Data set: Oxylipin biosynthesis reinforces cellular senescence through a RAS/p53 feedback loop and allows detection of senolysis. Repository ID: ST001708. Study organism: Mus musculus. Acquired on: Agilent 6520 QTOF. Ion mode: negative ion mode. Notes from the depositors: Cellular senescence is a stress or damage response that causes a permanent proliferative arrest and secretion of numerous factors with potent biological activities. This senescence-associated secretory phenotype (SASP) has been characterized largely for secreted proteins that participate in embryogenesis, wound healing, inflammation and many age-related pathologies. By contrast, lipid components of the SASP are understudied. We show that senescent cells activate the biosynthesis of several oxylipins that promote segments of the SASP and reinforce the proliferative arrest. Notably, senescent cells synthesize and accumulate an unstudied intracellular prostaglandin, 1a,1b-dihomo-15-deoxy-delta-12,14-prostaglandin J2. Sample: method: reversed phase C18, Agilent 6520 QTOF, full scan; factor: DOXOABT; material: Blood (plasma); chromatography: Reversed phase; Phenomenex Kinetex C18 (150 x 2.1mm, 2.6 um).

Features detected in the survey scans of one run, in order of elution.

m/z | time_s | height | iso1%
975.775 | 1822 | 2.6e3 | -
792.653 | 1822 | 2.4e3 | -
806.455 | 1822 | 2.4e3 | -
780.379 | 1822 | 2.3e3 | -
959.767 | 1822 | 2.3e3 | -
853.598 | 1822 | 2.2e3 | -
808.657 | 1822 | 2.1e3 | -
823.667 | 1822 | 2.1e3 | -
293.177 | 1822 | 2.1e3 | -
724.571 | 1822 | 1.9e3 | -
962.759 | 1822 | 1.9e3 | -
780.647 | 1822 | 1.9e3 | -
1063.823 | 1822 | 1.8e3 | -
1057.793 | 1822 | 1.6e3 | -
1081.797 | 1822 | 1.5e3 | -
734.620 | 1822 | 1.3e3 | -
565.355 | 1823 | 3.1e3 | -
919.740 | 1823 | 2.3e3 | -
706.619 | 1823 | 1.9e3 | -
241.212 | 1823 | 1.7e3 | -
951.741 | 1823 | 1.7e3 | -
931.768 | 1823 | 1.7e3 | -
939.731 | 1823 | 1.4e3 | -
690.611 | 1823 | 1.3e3 | -
221.154 | 1824 | 3.0e3 | -
479.442 | 1824 | 2.5e3 | -
326.313 | 1824 | 2.5e3 | -
963.775 | 1824 | 2.2e3 | -
165.124 | 1824 | 2.2e3 | -
174.967 | 1824 | 1.8e3 | -
862.735 | 1824 | 1.4e3 | -
835.676 | 1825 | 3.1e3 | -
751.577 | 1825 | 2.8e3 | -
935.733 | 1825 | 2.7e3 | -
945.738 | 1825 | 2.7e3 | -
678.592 | 1825 | 2.5e3 | -
855.624 | 1825 | 2.1e3 | -
929.690 | 1825 | 2.0e3 | -
1131.845 | 1825 | 1.7e3 | -
1121.849 | 1825 | 1.7e3 | -
